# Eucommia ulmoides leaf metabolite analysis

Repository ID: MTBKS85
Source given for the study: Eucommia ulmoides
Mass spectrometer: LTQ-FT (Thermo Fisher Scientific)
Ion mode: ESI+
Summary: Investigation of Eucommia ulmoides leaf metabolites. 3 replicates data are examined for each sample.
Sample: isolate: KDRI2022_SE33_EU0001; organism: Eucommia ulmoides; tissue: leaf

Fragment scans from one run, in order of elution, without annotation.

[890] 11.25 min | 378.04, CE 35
Mz 309.97 abundance 100

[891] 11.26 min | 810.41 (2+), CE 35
Mz 736.39 abundance 100, Mz 736.99 abundance 74, Mz 679.85 abundance 53, Mz 680.50 abundance 40, Mz 1164.56 abundance 33, Mz 666.09 abundance 30, Mz 788.09 abundance 30, Mz 1165.59 abundance 16, Mz 722.40 abundance 14, Mz 723.03 abundance 14, Mz 1065.50 abundance 14, Mz 1221.55 abundance 13, Mz 727.66 abundance 9, Mz 793.07 abundance 8

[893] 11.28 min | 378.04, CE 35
Mz 309.94 abundance 100

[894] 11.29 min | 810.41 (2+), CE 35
Mz 736.37 abundance 100, Mz 680.07 abundance 90, Mz 737.02 abundance 84, Mz 1164.54 abundance 30, Mz 788.14 abundance 28, Mz 722.67 abundance 24, Mz 666.05 abundance 22, Mz 1165.56 abundance 17, Mz 793.23 abundance 13, Mz 1065.47 abundance 11, Mz 1221.54 abundance 11, Mz 727.65 abundance 8, Mz 1222.56 abundance 8, Mz 681.02 abundance 7

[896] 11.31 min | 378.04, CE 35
Mz 309.96 abundance 100

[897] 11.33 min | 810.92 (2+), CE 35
Mz 736.36 abundance 100, Mz 737.00 abundance 68, Mz 679.83 abundance 53, Mz 680.52 abundance 40, Mz 788.10 abundance 29, Mz 1164.53 abundance 27, Mz 1165.59 abundance 15, Mz 665.86 abundance 15, Mz 793.60 abundance 15, Mz 722.39 abundance 15, Mz 723.03 abundance 14, Mz 1065.46 abundance 12, Mz 1221.54 abundance 11, Mz 666.55 abundance 10

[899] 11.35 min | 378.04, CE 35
Mz 309.99 abundance 100

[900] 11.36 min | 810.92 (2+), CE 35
Mz 736.38 abundance 100, Mz 680.05 abundance 82, Mz 737.00 abundance 68, Mz 788.07 abundance 28, Mz 1164.51 abundance 27, Mz 666.06 abundance 23, Mz 1165.56 abundance 15, Mz 723.16 abundance 13, Mz 793.16 abundance 12, Mz 1065.48 abundance 11, Mz 722.42 abundance 10, Mz 1221.51 abundance 10, Mz 1222.58 abundance 8, Mz 727.76 abundance 7

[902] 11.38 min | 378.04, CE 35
Mz 309.98 abundance 100

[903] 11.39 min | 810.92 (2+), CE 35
Mz 736.38 abundance 100, Mz 737.01 abundance 76, Mz 679.82 abundance 48, Mz 680.45 abundance 44, Mz 788.18 abundance 34, Mz 1164.53 abundance 26, Mz 722.62 abundance 23, Mz 666.15 abundance 23, Mz 1165.56 abundance 14, Mz 1221.55 abundance 13, Mz 793.63 abundance 13, Mz 1065.48 abundance 12, Mz 727.73 abundance 9, Mz 801.67 abundance 6

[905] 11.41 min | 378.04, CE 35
Mz 310.01 abundance 100

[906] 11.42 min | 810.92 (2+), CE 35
Mz 736.37 abundance 100, Mz 737.01 abundance 73, Mz 679.85 abundance 56, Mz 680.55 abundance 37, Mz 1164.56 abundance 27, Mz 788.13 abundance 26, Mz 666.07 abundance 26, Mz 1165.59 abundance 16, Mz 793.76 abundance 13, Mz 1065.47 abundance 12, Mz 722.36 abundance 12, Mz 723.04 abundance 11, Mz 1221.52 abundance 11, Mz 801.71 abundance 7

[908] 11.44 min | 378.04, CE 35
Mz 309.96 abundance 100

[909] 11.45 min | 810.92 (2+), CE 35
Mz 736.37 abundance 100, Mz 680.12 abundance 89, Mz 737.00 abundance 69, Mz 1164.53 abundance 28, Mz 722.59 abundance 23, Mz 666.11 abundance 20, Mz 788.53 abundance 18, Mz 1165.60 abundance 17, Mz 787.87 abundance 14, Mz 1065.47 abundance 12, Mz 1221.52 abundance 12, Mz 793.62 abundance 11, Mz 727.75 abundance 8, Mz 1222.50 abundance 7

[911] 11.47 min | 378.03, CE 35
Mz 309.99 abundance 100

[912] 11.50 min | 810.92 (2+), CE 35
Mz 736.57 abundance 100, Mz 679.83 abundance 35, Mz 680.49 abundance 21, Mz 1164.54 abundance 17, Mz 666.09 abundance 14, Mz 787.97 abundance 14, Mz 1165.56 abundance 10, Mz 723.06 abundance 8, Mz 722.39 abundance 8, Mz 1065.50 abundance 7, Mz 793.58 abundance 7, Mz 788.65 abundance 7, Mz 1221.54 abundance 7, Mz 737.46 abundance 7

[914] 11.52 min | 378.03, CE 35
Mz 309.97 abundance 100

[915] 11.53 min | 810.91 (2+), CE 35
Mz 736.57 abundance 100, Mz 679.85 abundance 36, Mz 680.50 abundance 25, Mz 1164.52 abundance 18, Mz 788.13 abundance 17, Mz 665.89 abundance 11, Mz 1165.54 abundance 9, Mz 793.27 abundance 8, Mz 1065.47 abundance 8, Mz 723.06 abundance 7, Mz 666.50 abundance 7, Mz 737.44 abundance 7, Mz 722.38 abundance 7, Mz 1221.56 abundance 7

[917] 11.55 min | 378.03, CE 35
Mz 310.01 abundance 100

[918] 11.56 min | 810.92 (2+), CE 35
Mz 736.59 abundance 100, Mz 680.07 abundance 51, Mz 1164.52 abundance 16, Mz 722.68 abundance 15, Mz 666.13 abundance 13, Mz 787.87 abundance 11, Mz 737.41 abundance 10, Mz 1165.56 abundance 9, Mz 788.50 abundance 8, Mz 1065.47 abundance 8, Mz 793.28 abundance 8, Mz 1221.59 abundance 7, Mz 727.71 abundance 5, Mz 994.52 abundance 5

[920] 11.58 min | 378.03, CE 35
Mz 309.95 abundance 100

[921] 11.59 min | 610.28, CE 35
Mz 448.22 abundance 100, Mz 397.24 abundance 99, Mz 398.24 abundance 32, Mz 449.23 abundance 32, Mz 577.28 abundance 22, Mz 195.09 abundance 15, Mz 436.13 abundance 15, Mz 365.26 abundance 12, Mz 368.18 abundance 11, Mz 578.30 abundance 11, Mz 236.16 abundance 7, Mz 366.27 abundance 5

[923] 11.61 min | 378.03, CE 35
Mz 309.95 abundance 100

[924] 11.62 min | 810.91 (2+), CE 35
Mz 736.58 abundance 100, Mz 679.90 abundance 31, Mz 680.51 abundance 24, Mz 1164.51 abundance 20, Mz 722.63 abundance 15, Mz 787.88 abundance 11, Mz 793.22 abundance 10, Mz 1165.54 abundance 9, Mz 788.52 abundance 9, Mz 737.46 abundance 8, Mz 666.43 abundance 8, Mz 1221.56 abundance 7, Mz 1065.45 abundance 7, Mz 665.82 abundance 7

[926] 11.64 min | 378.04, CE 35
Mz 309.95 abundance 100

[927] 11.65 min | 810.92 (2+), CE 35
Mz 736.58 abundance 100, Mz 680.06 abundance 54, Mz 1164.50 abundance 18, Mz 788.13 abundance 16, Mz 666.09 abundance 13, Mz 1165.62 abundance 10, Mz 737.48 abundance 8, Mz 722.42 abundance 8, Mz 793.30 abundance 7, Mz 723.10 abundance 7, Mz 1065.49 abundance 6, Mz 1221.55 abundance 6, Mz 1222.58 abundance 5, Mz 727.73 abundance 5

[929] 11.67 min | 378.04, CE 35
Mz 309.97 abundance 100

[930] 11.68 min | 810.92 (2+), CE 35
Mz 736.65 abundance 100, Mz 679.86 abundance 29, Mz 680.50 abundance 21, Mz 788.07 abundance 18, Mz 1164.54 abundance 16, Mz 666.08 abundance 12, Mz 1165.55 abundance 9, Mz 793.28 abundance 8, Mz 1065.49 abundance 7, Mz 722.42 abundance 7, Mz 1221.57 abundance 7, Mz 723.03 abundance 5, Mz 1222.59 abundance 4

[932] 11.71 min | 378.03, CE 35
Mz 309.94 abundance 100

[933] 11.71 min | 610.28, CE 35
Mz 397.28 abundance 100, Mz 448.24 abundance 98, Mz 449.23 abundance 25, Mz 398.30 abundance 23, Mz 577.28 abundance 22, Mz 195.11 abundance 14, Mz 436.22 abundance 13, Mz 365.27 abundance 12, Mz 368.20 abundance 11, Mz 578.26 abundance 9, Mz 236.20 abundance 7, Mz 366.28 abundance 4

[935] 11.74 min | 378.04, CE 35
Mz 309.94 abundance 100

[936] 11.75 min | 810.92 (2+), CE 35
Mz 736.57 abundance 100, Mz 679.87 abundance 35, Mz 680.49 abundance 24, Mz 788.11 abundance 19, Mz 1164.54 abundance 18, Mz 666.07 abundance 15, Mz 722.66 abundance 14, Mz 1165.58 abundance 9, Mz 793.20 abundance 9, Mz 1065.49 abundance 9, Mz 1221.54 abundance 8, Mz 737.45 abundance 6, Mz 728.09 abundance 4, Mz 1222.56 abundance 4

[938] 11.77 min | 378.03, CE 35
Mz 309.98 abundance 100

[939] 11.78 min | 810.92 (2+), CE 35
Mz 736.39 abundance 100, Mz 737.00 abundance 77, Mz 679.87 abundance 54, Mz 680.54 abundance 40, Mz 788.12 abundance 29, Mz 1164.55 abundance 25, Mz 666.09 abundance 20, Mz 722.47 abundance 17, Mz 1165.58 abundance 16, Mz 1065.49 abundance 14, Mz 1221.52 abundance 12, Mz 793.24 abundance 11, Mz 723.09 abundance 11, Mz 801.73 abundance 7

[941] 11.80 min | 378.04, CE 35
Mz 309.97 abundance 100

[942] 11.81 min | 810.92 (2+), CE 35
Mz 736.57 abundance 100, Mz 680.06 abundance 55, Mz 788.07 abundance 21, Mz 1164.53 abundance 18, Mz 666.08 abundance 15, Mz 722.38 abundance 10, Mz 1165.54 abundance 9, Mz 723.04 abundance 8, Mz 1065.45 abundance 8, Mz 793.22 abundance 8, Mz 1221.57 abundance 8, Mz 737.44 abundance 7, Mz 680.94 abundance 5, Mz 727.72 abundance 5

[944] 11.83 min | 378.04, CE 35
Mz 309.98 abundance 100

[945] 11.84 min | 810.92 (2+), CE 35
Mz 736.59 abundance 100, Mz 680.05 abundance 57, Mz 788.07 abundance 19, Mz 1164.51 abundance 19, Mz 666.10 abundance 16, Mz 722.63 abundance 14, Mz 1165.53 abundance 9, Mz 793.11 abundance 9, Mz 737.44 abundance 8, Mz 1065.50 abundance 7, Mz 1221.51 abundance 7, Mz 728.11 abundance 6, Mz 1222.52 abundance 5, Mz 1066.50 abundance 4

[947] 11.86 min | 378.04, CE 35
Mz 309.97 abundance 100

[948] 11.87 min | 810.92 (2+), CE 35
Mz 736.60 abundance 100, Mz 679.83 abundance 33, Mz 680.52 abundance 24, Mz 1164.53 abundance 17, Mz 788.09 abundance 16, Mz 722.58 abundance 14, Mz 666.10 abundance 12, Mz 1165.58 abundance 10, Mz 793.74 abundance 8, Mz 737.46 abundance 8, Mz 1065.43 abundance 6, Mz 1221.55 abundance 6, Mz 727.78 abundance 5, Mz 1066.52 abundance 4

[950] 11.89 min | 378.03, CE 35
Mz 310.00 abundance 100

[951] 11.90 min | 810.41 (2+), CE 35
Mz 736.34 abundance 100, Mz 737.00 abundance 70, Mz 679.85 abundance 56, Mz 680.47 abundance 33, Mz 1164.53 abundance 27, Mz 788.14 abundance 27, Mz 665.89 abundance 14, Mz 1165.56 abundance 14, Mz 1065.45 abundance 13, Mz 722.38 abundance 13, Mz 1221.53 abundance 12, Mz 793.27 abundance 12, Mz 666.50 abundance 12, Mz 723.03 abundance 11

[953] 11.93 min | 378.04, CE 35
Mz 309.98 abundance 100

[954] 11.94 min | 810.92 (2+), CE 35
Mz 736.36 abundance 100, Mz 680.08 abundance 88, Mz 737.02 abundance 69, Mz 1164.55 abundance 32, Mz 788.11 abundance 30, Mz 665.89 abundance 15, Mz 1165.55 abundance 14, Mz 722.37 abundance 14, Mz 1065.49 abundance 13, Mz 793.21 abundance 12, Mz 723.05 abundance 11, Mz 1221.63 abundance 10, Mz 666.51 abundance 8, Mz 727.76 abundance 7

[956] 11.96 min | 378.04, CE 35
Mz 309.97 abundance 100

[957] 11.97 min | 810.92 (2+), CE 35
Mz 736.58 abundance 100, Mz 679.87 abundance 34, Mz 680.49 abundance 23, Mz 788.12 abundance 19, Mz 1164.51 abundance 17, Mz 666.10 abundance 13, Mz 722.62 abundance 13, Mz 1165.53 abundance 10, Mz 737.48 abundance 7, Mz 1065.47 abundance 7, Mz 1221.51 abundance 7, Mz 793.22 abundance 7, Mz 727.70 abundance 5

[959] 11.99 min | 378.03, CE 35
Mz 309.97 abundance 100

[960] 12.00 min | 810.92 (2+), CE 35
Mz 736.58 abundance 100, Mz 680.07 abundance 49, Mz 1164.55 abundance 17, Mz 722.58 abundance 15, Mz 666.17 abundance 14, Mz 787.89 abundance 10, Mz 788.55 abundance 10, Mz 1165.51 abundance 10, Mz 737.47 abundance 9, Mz 1065.48 abundance 8, Mz 727.78 abundance 8, Mz 793.10 abundance 7, Mz 1221.57 abundance 7, Mz 680.97 abundance 6

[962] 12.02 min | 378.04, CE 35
Mz 309.96 abundance 100

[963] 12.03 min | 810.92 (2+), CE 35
Mz 736.37 abundance 100, Mz 680.04 abundance 90, Mz 737.00 abundance 82, Mz 788.15 abundance 35, Mz 1164.54 abundance 31, Mz 665.85 abundance 15, Mz 1165.60 abundance 14, Mz 793.70 abundance 13, Mz 1065.50 abundance 13, Mz 1221.57 abundance 13, Mz 722.36 abundance 12, Mz 723.03 abundance 12, Mz 666.50 abundance 12, Mz 727.74 abundance 9

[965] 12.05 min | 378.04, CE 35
Mz 309.96 abundance 100

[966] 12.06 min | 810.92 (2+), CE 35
Mz 736.59 abundance 100, Mz 679.82 abundance 31, Mz 680.48 abundance 27, Mz 788.13 abundance 18, Mz 1164.51 abundance 17, Mz 722.57 abundance 14, Mz 1165.57 abundance 9, Mz 665.84 abundance 9, Mz 793.73 abundance 8, Mz 1065.48 abundance 8, Mz 666.50 abundance 7, Mz 1221.56 abundance 7, Mz 737.52 abundance 5, Mz 727.73 abundance 5

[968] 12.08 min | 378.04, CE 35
Mz 309.98 abundance 100

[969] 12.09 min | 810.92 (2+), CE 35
Mz 736.58 abundance 100, Mz 680.06 abundance 54, Mz 1164.51 abundance 19, Mz 788.11 abundance 17, Mz 1165.55 abundance 11, Mz 737.48 abundance 9, Mz 793.17 abundance 9, Mz 665.87 abundance 8, Mz 1065.50 abundance 8, Mz 722.44 abundance 8, Mz 723.13 abundance 8, Mz 1221.55 abundance 7, Mz 666.54 abundance 7, Mz 994.35 abundance 5

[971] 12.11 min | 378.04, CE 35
Mz 309.97 abundance 100

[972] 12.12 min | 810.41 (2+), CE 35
Mz 736.58 abundance 100, Mz 679.81 abundance 29, Mz 680.47 abundance 25, Mz 788.16 abundance 19, Mz 1164.50 abundance 18, Mz 666.05 abundance 16, Mz 722.66 abundance 15, Mz 1165.53 abundance 11, Mz 1221.59 abundance 9, Mz 793.20 abundance 8, Mz 1065.48 abundance 8, Mz 737.44 abundance 8, Mz 727.67 abundance 5, Mz 1222.61 abundance 4

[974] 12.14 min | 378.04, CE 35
Mz 309.98 abundance 100

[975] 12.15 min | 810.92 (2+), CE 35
Mz 736.58 abundance 100, Mz 680.06 abundance 56, Mz 1164.49 abundance 20, Mz 722.62 abundance 14, Mz 666.05 abundance 14, Mz 787.90 abundance 10, Mz 1165.55 abundance 9, Mz 788.60 abundance 9, Mz 1065.51 abundance 8, Mz 1221.61 abundance 7, Mz 793.25 abundance 7, Mz 737.45 abundance 7, Mz 727.73 abundance 5, Mz 1222.59 abundance 5

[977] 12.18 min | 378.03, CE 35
Mz 309.95 abundance 100

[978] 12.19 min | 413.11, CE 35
Mz 395.18 abundance 100, Mz 233.09 abundance 83, Mz 203.15 abundance 26, Mz 251.13 abundance 22, Mz 369.19 abundance 17, Mz 351.09 abundance 13, Mz 215.12 abundance 13, Mz 185.05 abundance 10, Mz 207.14 abundance 6, Mz 189.14 abundance 4

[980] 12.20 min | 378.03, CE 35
Mz 309.97 abundance 100

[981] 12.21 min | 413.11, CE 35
Mz 395.10 abundance 100, Mz 233.01 abundance 74, Mz 203.09 abundance 24, Mz 251.14 abundance 20, Mz 369.22 abundance 14, Mz 351.18 abundance 11, Mz 185.14 abundance 9, Mz 215.08 abundance 9, Mz 207.08 abundance 6, Mz 377.26 abundance 5

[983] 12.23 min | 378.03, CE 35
Mz 309.99 abundance 100

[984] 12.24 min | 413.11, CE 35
Mz 395.10 abundance 100, Mz 233.06 abundance 77, Mz 203.07 abundance 25, Mz 251.07 abundance 20, Mz 369.19 abundance 15, Mz 185.13 abundance 12, Mz 215.05 abundance 11, Mz 351.15 abundance 9, Mz 207.17 abundance 5

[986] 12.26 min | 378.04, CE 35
Mz 309.96 abundance 100

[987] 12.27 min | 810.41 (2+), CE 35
Mz 736.57 abundance 100, Mz 679.86 abundance 35, Mz 680.50 abundance 23, Mz 1164.53 abundance 19, Mz 722.64 abundance 15, Mz 666.08 abundance 14, Mz 788.54 abundance 11, Mz 787.91 abundance 10, Mz 1165.54 abundance 10, Mz 1065.48 abundance 8, Mz 737.46 abundance 8, Mz 793.61 abundance 8, Mz 1221.55 abundance 7, Mz 727.74 abundance 5

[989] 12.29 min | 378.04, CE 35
Mz 309.95 abundance 100

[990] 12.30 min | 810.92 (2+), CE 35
Mz 736.35 abundance 100, Mz 737.01 abundance 82, Mz 679.79 abundance 51, Mz 680.48 abundance 44, Mz 788.09 abundance 30, Mz 1164.55 abundance 27, Mz 1165.56 abundance 15, Mz 665.86 abundance 14, Mz 722.38 abundance 14, Mz 723.00 abundance 13, Mz 1065.46 abundance 13, Mz 1221.55 abundance 12, Mz 666.59 abundance 10, Mz 793.19 abundance 10

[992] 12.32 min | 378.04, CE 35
Mz 309.98 abundance 100

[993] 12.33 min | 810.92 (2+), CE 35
Mz 736.36 abundance 100, Mz 737.01 abundance 69, Mz 679.83 abundance 55, Mz 680.52 abundance 31, Mz 1164.52 abundance 28, Mz 788.09 abundance 25, Mz 665.86 abundance 15, Mz 793.16 abundance 14, Mz 723.00 abundance 13, Mz 722.32 abundance 13, Mz 1165.55 abundance 12, Mz 1065.44 abundance 11, Mz 1221.53 abundance 9, Mz 666.54 abundance 9

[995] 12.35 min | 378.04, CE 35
Mz 310.00 abundance 100

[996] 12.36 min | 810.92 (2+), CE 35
Mz 736.57 abundance 100, Mz 680.09 abundance 56, Mz 1164.54 abundance 18, Mz 788.11 abundance 17, Mz 722.68 abundance 17, Mz 666.10 abundance 16, Mz 1165.60 abundance 10, Mz 737.40 abundance 9, Mz 1065.51 abundance 8, Mz 1221.58 abundance 8, Mz 680.95 abundance 7, Mz 793.70 abundance 7, Mz 1222.60 abundance 5, Mz 801.74 abundance 5

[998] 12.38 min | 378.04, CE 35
Mz 309.99 abundance 100

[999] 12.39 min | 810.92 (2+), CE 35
Mz 736.37 abundance 100, Mz 736.98 abundance 81, Mz 679.82 abundance 52, Mz 680.44 abundance 40, Mz 788.11 abundance 34, Mz 1164.53 abundance 30, Mz 722.65 abundance 26, Mz 666.08 abundance 25, Mz 1165.56 abundance 16, Mz 1221.51 abundance 12, Mz 793.61 abundance 12, Mz 1065.48 abundance 11, Mz 727.70 abundance 9, Mz 1222.59 abundance 8

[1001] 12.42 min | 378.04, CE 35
Mz 309.98 abundance 100

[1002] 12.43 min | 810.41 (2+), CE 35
Mz 736.60 abundance 100, Mz 680.09 abundance 54, Mz 788.11 abundance 18, Mz 1164.55 abundance 16, Mz 1165.58 abundance 10, Mz 793.20 abundance 9, Mz 1065.47 abundance 8, Mz 723.04 abundance 8, Mz 737.44 abundance 8, Mz 665.87 abundance 8, Mz 722.36 abundance 7, Mz 1221.55 abundance 7, Mz 666.51 abundance 7, Mz 1222.59 abundance 5

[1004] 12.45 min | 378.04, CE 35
Mz 309.98 abundance 100

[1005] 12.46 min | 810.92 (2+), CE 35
Mz 736.38 abundance 100, Mz 737.00 abundance 69, Mz 679.85 abundance 47, Mz 680.50 abundance 35, Mz 788.12 abundance 28, Mz 1164.56 abundance 27, Mz 722.64 abundance 22, Mz 1165.57 abundance 14, Mz 666.48 abundance 12, Mz 1065.50 abundance 12, Mz 665.82 abundance 11, Mz 1221.57 abundance 11, Mz 793.21 abundance 10, Mz 727.67 abundance 7

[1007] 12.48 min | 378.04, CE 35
Mz 309.97 abundance 100

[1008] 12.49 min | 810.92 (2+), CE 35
Mz 736.57 abundance 100, Mz 680.05 abundance 60, Mz 788.13 abundance 23, Mz 1164.50 abundance 21, Mz 722.58 abundance 15, Mz 666.05 abundance 14, Mz 1165.55 abundance 11, Mz 737.45 abundance 8, Mz 793.56 abundance 8, Mz 1221.59 abundance 8, Mz 1065.48 abundance 6, Mz 727.65 abundance 6, Mz 680.89 abundance 5, Mz 1222.62 abundance 5

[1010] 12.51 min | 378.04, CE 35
Mz 309.97 abundance 100

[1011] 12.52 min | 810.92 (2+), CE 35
Mz 736.57 abundance 100, Mz 680.13 abundance 59, Mz 788.10 abundance 19, Mz 1164.50 abundance 18, Mz 665.87 abundance 9, Mz 1065.47 abundance 9, Mz 793.17 abundance 9, Mz 1165.60 abundance 9, Mz 666.51 abundance 8, Mz 1221.56 abundance 8, Mz 722.40 abundance 8, Mz 737.46 abundance 8, Mz 723.10 abundance 8, Mz 728.00 abundance 5

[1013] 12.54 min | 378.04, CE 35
Mz 309.97 abundance 100

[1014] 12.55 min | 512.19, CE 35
Mz 332.18 abundance 100, Mz 350.19 abundance 82, Mz 286.18 abundance 10, Mz 314.13 abundance 10, Mz 494.12 abundance 7, Mz 156.08 abundance 6

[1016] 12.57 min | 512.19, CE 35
Mz 332.16 abundance 100, Mz 350.09 abundance 84, Mz 286.24 abundance 11, Mz 314.19 abundance 11, Mz 494.13 abundance 7, Mz 156.13 abundance 6

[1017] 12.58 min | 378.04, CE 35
Mz 309.97 abundance 100

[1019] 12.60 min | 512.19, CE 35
Mz 332.18 abundance 100, Mz 350.10 abundance 78, Mz 286.13 abundance 10, Mz 314.16 abundance 9, Mz 494.22 abundance 7, Mz 156.07 abundance 6

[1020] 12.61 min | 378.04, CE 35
Mz 309.98 abundance 100

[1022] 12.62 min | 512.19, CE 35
Mz 332.16 abundance 100, Mz 350.10 abundance 79, Mz 286.15 abundance 10, Mz 314.07 abundance 10, Mz 494.12 abundance 7, Mz 156.08 abundance 6

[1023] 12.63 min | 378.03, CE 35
Mz 309.98 abundance 100

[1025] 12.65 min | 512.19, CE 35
Mz 332.12 abundance 100, Mz 350.14 abundance 83, Mz 314.12 abundance 12, Mz 286.17 abundance 11, Mz 494.17 abundance 9, Mz 156.10 abundance 6
